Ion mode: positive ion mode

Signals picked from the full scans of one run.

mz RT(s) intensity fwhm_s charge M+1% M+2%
630.013 83 3.6e1 11 - - -
732.057 85 6.7e1 16 - - -
157.978 86 8.8e1 4 - - -
150.062 86 8.2e1 6 - - -
330.123 86 5.3e1 6 - - -
734.061 86 5.0e1 9 - - -
133.037 86 5.0e1 4 - - -
491.987 86 4.1e1 9 - - -
308.094 87 7.3e2 7 - - -
664.129 87 1.9e2 4 - - -
1103.205 87 5.4e1 6 - - -
289.988 87 3.6e1 6 - - -
745.153 88 3.9e2 5 - - -
686.014 88 3.0e2 7 - - -
396.063 88 2.5e2 8 - - -
683.004 88 1.4e2 6 1 48 -
747.157 88 8.3e1 3 - - -
440.993 88 7.7e1 8 - - -
584.134 88 6.0e1 7 - - -
443.999 88 5.0e1 8 - - -
139.005 88 4.7e1 5 - - -
358.101 89 3.5e3 5 1 20 15
795.163 89 2.3e3 5 1 31 29
875.120 89 8.0e2 5 1 33 38
438.061 89 3.7e2 7 1 22 20
197.053 89 3.6e2 7 - - -
928.035 89 2.1e2 7 1 45 39
276.008 89 2.0e2 5 - - -
913.077 89 1.6e2 6 1 29 -
1370.109 89 1.3e2 4 - - -
1365.099 89 8.5e1 5 - - -
833.125 89 6.4e1 7 - - -
340.095 89 5.9e1 5 - - -
931.041 90 5.7e2 6 1 32 74
198.047 90 3.5e2 5 - - -
146.066 90 2.2e2 6 - - -
935.037 90 1.5e2 6 1 35 31
128.055 90 1.1e2 5 - - -
132.050 90 9.5e1 5 - - -
478.013 90 4.3e1 17 - - -
917.044 90 4.2e1 6 - - -
689.019 90 4.2e1 8 - - -
932.035 91 1.8e2 8 - - -
851.076 91 4.4e1 7 - - -
467.974 91 3.8e1 16 - - -
465.979 91 3.5e1 16 - - -
493.982 92 3.7e2 6 1 26 49
971.000 92 9.5e1 4 1 38 40
628.036 92 6.0e1 4 - - -
702.033 92 4.6e1 4 - - -
950.062 92 4.3e1 6 - - -
706.027 92 4.2e1 5 - - -
178.038 92 4.1e1 15 - - -
532.989 92 3.6e1 7 - - -
147.075 92 3.3e1 15 - - -
251.971 92 3.3e1 7 - - -
497.976 93 5.9e1 6 - - -
700.024 93 5.8e1 8 - - -
414.028 93 4.2e1 14 - - -
491.990 93 3.9e1 7 - - -
502.124 95 1.9e2 7 - - -
545.134 96 5.0e1 9 - - -
130.052 97 2.4e2 7 - - -
366.102 97 2.0e2 8 1 18 -
277.037 97 9.4e1 8 - - -
231.980 97 5.5e1 12 - - -
146.067 97 4.8e1 5 - - -
254.993 98 2.3e2 7 1 13 -
213.968 99 2.4e2 8 - - -
254.995 99 2.2e2 8 1 14 -
256.982 99 1.5e2 8 - - -
326.974 99 8.6e1 5 1 24 -
228.971 99 5.9e1 9 - - -
401.107 99 3.8e1 6 - - -
143.962 104 2.0e2 18 1 8 -
184.989 104 6.9e1 18 - - -
140.998 105 7.4e1 12 - - -
545.137 106 2.3e2 4 1 52 -
546.640 106 6.9e1 5 - - -
101.968 106 4.2e1 19 - - -
141.963 106 3.6e1 9 - - -
145.958 107 8.0e1 19 - - -
325.116 107 4.1e1 10 - - -
332.139 108 5.1e2 4 - - -
707.195 108 2.4e2 3 2 59 -
456.139 108 3.3e1 7 - - -
158.967 109 3.7e1 5 - - -
424.110 110 1.1e2 7 - - -
351.095 110 4.5e1 5 - - -
939.195 111 9.9e1 3 - - -
941.197 111 6.6e1 3 - - -
307.080 112 6.6e2 4 2 33 -
613.167 112 3.9e2 4 1 25 22
215.983 112 3.3e2 5 - - -
101.023 112 3.2e2 5 - - -
292.985 112 3.1e2 4 - - -
171.993 112 2.1e2 4 - - -
294.982 112 1.4e2 3 - - -
484.124 112 1.4e2 4 - - -
165.058 112 1.3e2 4 - - -
289.976 112 1.0e2 4 - - -
173.988 112 9.5e1 4 - - -
320.096 112 8.1e1 4 - - -
920.767 112 4.4e1 4 - - -
355.077 112 4.3e1 5 - - -
241.159 112 4.3e1 8 - - -
189.960 112 3.3e1 5 - - -
132.102 116 4.7e2 4 - - -
778.310 116 1.9e2 5 - - -
138.093 117 2.1e2 3 - - -
509.994 118 1.9e2 6 - - -
454.114 118 5.8e1 7 - - -
507.996 119 3.6e2 3 - - -
133.109 120 6.4e1 9 - - -
496.133 122 5.1e1 7 1 24 -
700.125 124 5.2e1 3 - - -
143.962 127 1.6e2 55 - - -
101.967 127 5.0e1 36 - - -
424.107 129 3.5e1 7 - - -
419.053 133 5.5e1 4 - - -
538.134 138 2.5e2 4 - - -
146.065 142 3.6e2 4 - - -
322.217 142 6.5e1 6 - - -
129.040 142 5.8e1 5 - - -
177.055 142 4.9e1 4 - - -
101.043 142 4.6e1 6 - - -
226.074 143 3.6e2 5 - - -
209.048 143 6.7e1 3 - - -
145.956 145 6.6e1 9 - - -
223.057 147 1.6e2 4 - - -
385.111 147 1.2e2 4 - - -
140.998 150 5.2e1 16 - - -
120.081 152 4.1e2 4 - - -
167.093 152 1.2e2 6 - - -
146.063 154 1.8e2 4 - - -
223.058 154 1.1e2 4 - - -
536.978 154 9.4e1 5 - - -
534.969 155 6.4e1 6 - - -
113.967 156 3.3e1 29 - - -
140.995 163 6.1e1 8 - - -
101.968 163 4.4e1 20 - - -
140.956 164 3.8e1 16 - - -
141.962 165 3.7e1 56 - - -
139.990 167 3.3e1 29 - - -
238.096 170 7.5e2 4 - - -
536.030 170 6.1e2 4 - - -
192.144 170 3.8e2 3 - - -
538.028 170 3.6e2 5 - - -
220.088 170 2.1e2 4 - - -
296.017 170 6.8e1 4 - - -
458.072 170 5.7e1 5 - - -
137.063 173 4.5e1 6 - - -
246.979 178 1.7e2 3 - - -
285.986 178 6.8e1 5 - - -
248.974 178 6.7e1 4 - - -
159.971 178 3.5e1 6 - - -
133.978 180 3.3e1 20 - - -
298.100 181 2.4e2 3 - - -
140.958 182 3.9e1 9 - - -
485.126 183 4.8e2 4 - - -
487.129 183 1.0e2 4 - - -
160.081 183 5.7e1 4 - - -
250.154 186 8.3e1 4 - - -
205.100 191 4.2e2 4 - - -
189.077 191 9.0e1 4 - - -
158.964 191 6.6e1 73 1 12 -
100.013 194 3.8e1 28 - - -
145.958 195 6.9e1 24 - - -
117.962 195 6.7e1 29 - - -
115.966 196 1.5e2 78 - - -
100.510 196 1.4e2 74 - - -
140.955 196 3.7e1 14 - - -
138.982 198 4.7e1 73 - - -
1043.170 200 7.5e2 3 1 41 71
381.145 200 6.4e2 4 - - -
910.292 200 5.2e2 3 - - -
234.102 200 2.3e2 6 - - -
1040.157 200 1.7e2 3 - - -
573.168 200 5.0e1 5 - - -
414.169 201 9.4e3 4 1 12 8
907.290 201 3.3e3 3 1 58 -
254.111 201 4.4e2 4 - - -
184.118 201 2.5e2 4 - - -
695.253 201 1.5e2 4 - - -
204.127 201 9.9e1 5 - - -
496.125 201 7.0e1 6 - - -
396.160 201 5.8e1 4 - - -
998.115 202 2.9e2 3 - - -
918.162 202 5.7e1 3 - - -
207.061 203 6.0e2 5 - - -
369.116 203 5.1e2 4 - - -
130.067 203 4.2e2 5 1 12 -
504.997 203 3.7e2 5 - - -
506.995 203 1.8e2 6 - - -
208.067 203 1.0e2 4 - - -
357.024 204 4.5e1 3 - - -
184.989 207 5.2e1 17 - - -
140.997 208 3.6e1 6 - - -
115.968 209 1.3e2 9 - - -
129.056 211 3.3e1 6 - - -
757.233 212 9.2e3 5 1 31 9
611.171 212 1.0e3 5 - - -
449.113 212 8.1e2 4 - - -
813.152 212 2.1e2 4 - - -
667.095 212 1.5e2 6 - - -
815.151 212 1.0e2 4 - - -
613.177 212 9.9e1 5 - - -
669.088 212 7.6e1 6 - - -
186.963 214 4.9e1 12 - - -
147.048 215 9.3e1 5 - - -
550.048 216 5.2e1 11 - - -
140.994 217 4.8e1 8 - - -
641.182 218 2.9e2 4 - - -
1481.475 222 5.0e2 3 - - -
653.091 222 6.0e1 5 1 44 49
741.236 223 2.6e4 4 1 36 6
595.175 223 6.3e3 4 1 19 -
433.118 223 2.8e3 4 1 26 6
769.191 223 7.1e2 4 2 72 -
744.256 223 4.7e2 6 - - -
797.159 223 2.8e2 6 1 42 -
530.067 223 1.1e2 5 1 20 -
845.153 223 8.5e1 5 - - -
836.166 223 8.1e1 4 - - -
768.194 223 7.1e1 4 - - -
795.157 223 6.3e1 6 - - -
648.092 223 5.7e1 7 - - -
869.128 223 5.5e1 5 - - -
800.158 223 5.5e1 5 1 78 -
129.058 223 4.7e1 7 - - -
867.118 223 4.3e1 4 - - -
652.094 223 3.4e1 6 - - -
651.102 224 1.6e2 3 - - -
866.118 224 4.5e1 5 - - -
419.588 224 3.9e1 5 - - -
796.148 224 3.7e1 5 - - -
141.000 225 4.5e1 8 - - -
867.132 228 3.3e1 3 - - -
660.324 229 7.8e2 3 1 40 -
225.078 229 5.2e2 4 - - -
386.128 229 1.3e2 5 - - -
176.972 229 1.1e2 4 - - -
498.270 229 5.0e1 5 - - -
600.300 231 3.8e2 3 1 38 -
595.177 232 3.7e2 5 - - -
758.246 233 4.3e1 4 - - -
154.970 234 3.3e1 34 - - -
207.067 236 1.3e2 5 - - -
225.080 237 1.0e2 3 - - -
611.171 238 2.0e4 4 1 18 -
449.113 238 1.0e3 4 1 24 6
639.626 238 3.6e2 4 - - -
1278.265 238 3.1e2 4 - - -
713.095 238 2.5e2 3 - - -
614.186 238 2.2e2 5 - - -
664.082 238 1.4e2 6 - - -
715.096 238 1.0e2 7 - - -
714.108 238 8.1e1 5 - - -
773.230 238 5.5e1 6 - - -
644.167 238 4.6e1 6 - - -
660.326 239 7.3e2 4 1 16 4
661.328 239 2.6e2 7 1 12 -
505.038 239 1.0e2 6 - - -
530.255 239 7.3e1 5 - - -
609.147 239 6.0e1 6 - - -
667.088 239 5.3e1 6 - - -
690.342 239 4.2e1 6 - - -
507.042 239 3.5e1 9 - - -
145.051 239 3.4e1 5 - - -
742.244 241 1.0e2 6 1 28 -
757.227 243 1.6e2 6 1 56 -
141.965 243 4.1e1 23 - - -
581.158 244 2.4e3 4 1 34 10
1311.252 244 1.4e2 3 - - -
627.169 245 5.5e3 4 1 22 6
303.053 245 1.4e3 6 - - -
465.108 245 6.1e2 4 - - -
685.084 245 1.9e2 5 - - -
757.233 245 1.9e2 7 1 47 -
680.081 245 1.5e2 4 - - -
480.175 245 8.4e1 9 - - -
140.997 249 4.7e1 26 - - -
186.970 251 5.6e1 11 - - -
184.990 251 5.4e1 33 - - -
139.993 251 3.3e1 12 - - -
101.967 252 4.5e1 18 - - -
433.117 254 1.2e3 4 1 26 -
623.130 254 6.6e2 3 1 62 -
236.188 254 3.0e2 4 - - -
697.103 254 2.6e2 5 1 33 58
489.039 254 1.1e2 5 - - -
145.052 254 3.6e1 13 - - -
595.175 255 1.9e4 5 1 23 5
1245.270 255 7.0e2 4 1 58 66
1840.446 255 2.3e2 4 - - -
1843.457 255 1.0e2 4 - - -
723.059 256 6.3e1 4 - - -
691.116 256 4.2e1 7 - - -
449.112 257 2.3e3 5 1 27 -
1189.346 257 3.9e2 3 - - -
741.238 257 2.6e2 7 - - -
692.122 257 2.1e2 5 - - -
546.064 257 1.9e2 5 - - -
1276.284 258 1.6e2 5 - - -
1131.215 258 8.7e1 3 - - -
1279.283 258 5.6e1 5 - - -
625.185 259 2.7e4 4 - - -
627.195 259 1.1e3 4 1 25 -
463.130 259 1.1e3 6 - - -
653.646 259 3.7e2 6 - - -
1306.293 259 3.6e2 4 - - -
727.117 259 2.7e2 5 1 40 -
678.101 259 1.4e2 4 - - -
519.051 259 7.7e1 3 - - -
1292.278 260 1.3e2 6 - - -
542.260 260 4.9e1 6 - - -
544.274 261 7.8e2 5 1 35 -
288.064 261 6.1e2 3 - - -
450.118 261 4.2e2 6 - - -
1278.261 261 3.7e2 3 - - -
953.144 261 2.5e2 3 - - -
383.034 261 1.7e2 4 - - -
955.146 261 1.4e2 3 - - -
576.266 261 1.2e2 5 - - -
633.146 261 5.1e1 8 - - -
660.090 261 3.3e1 4 - - -
611.170 262 9.4e3 3 1 22 6
514.260 262 1.8e3 4 - - -
667.092 262 6.2e2 4 - - -
381.038 262 3.7e2 4 - - -
669.090 262 2.8e2 4 1 36 -
664.084 262 2.2e2 4 - - -
746.334 262 1.1e2 5 - - -
502.029 262 1.1e2 4 - - -
706.099 262 9.0e1 5 - - -
771.243 264 2.0e2 3 1 44 -
141.962 264 3.9e1 10 - - -
154.972 264 3.4e1 15 - - -
595.174 265 2.2e3 4 - - -
484.254 267 1.1e2 4 - - -
140.997 268 5.1e1 14 - - -
186.963 271 4.9e1 16 - - -
579.179 275 2.4e4 4 1 30 5
433.121 275 9.8e3 5 1 12 3
1213.275 275 6.3e2 4 - - -
1215.277 275 3.8e2 4 1 48 -
287.061 275 1.6e2 5 - - -
532.063 275 1.5e2 4 1 30 -
717.156 275 1.5e2 5 - - -
677.136 275 1.2e2 4 - - -
1067.224 275 1.0e2 4 - - -
719.153 275 7.1e1 7 - - -
694.142 275 6.5e1 5 - - -
530.068 276 2.7e2 5 - - -
571.094 276 1.2e2 5 - - -
632.095 276 1.2e2 4 1 31 -
596.174 276 9.8e1 6 - - -
449.113 276 9.0e1 7 - - -
679.124 276 9.0e1 4 1 53 -
674.116 276 7.4e1 7 - - -
468.256 278 2.9e2 5 - - -
503.199 278 2.3e2 3 - - -
609.190 280 1.3e4 3 1 25 -
463.128 280 2.3e3 4 1 24 -
1273.298 280 3.7e2 3 - - -
706.138 280 2.9e2 3 - - -
560.079 280 2.6e2 4 - - -
711.120 280 2.5e2 4 1 28 43
747.167 280 1.7e2 4 - - -
562.072 280 1.4e2 5 - - -
438.242 282 1.5e3 4 1 35 -
292.208 282 1.2e2 6 - - -
498.265 283 1.9e3 5 - - -
322.218 283 2.1e2 5 - - -
558.289 283 1.9e2 5 - - -
177.059 283 8.8e1 9 - - -
137.967 283 4.0e1 44 - - -
626.181 284 3.6e1 12 - - -
528.278 285 6.4e2 4 1 38 -
560.269 285 3.6e1 6 - - -
111.020 285 3.5e1 5 - - -
101.013 285 3.5e1 11 - - -
500.272 286 1.1e2 10 - - -
100.014 286 4.5e1 33 - - -
355.124 287 1.3e2 4 - - -
563.081 287 5.8e1 4 - - -
468.255 288 1.3e3 4 1 31 7
140.954 288 4.1e1 18 - - -
184.990 289 5.2e1 24 - - -
737.098 292 4.5e2 3 1 37 48
394.048 292 2.7e2 4 - - -
353.021 292 1.8e2 5 - - -
438.041 292 1.3e2 6 - - -
225.080 292 7.4e1 9 - - -
477.047 292 4.1e1 4 - - -
499.268 293 1.4e3 4 - - -
500.278 293 3.0e2 4 - - -
231.980 293 1.6e2 7 - - -
396.042 293 1.2e2 5 - - -
177.058 293 1.1e2 6 - - -
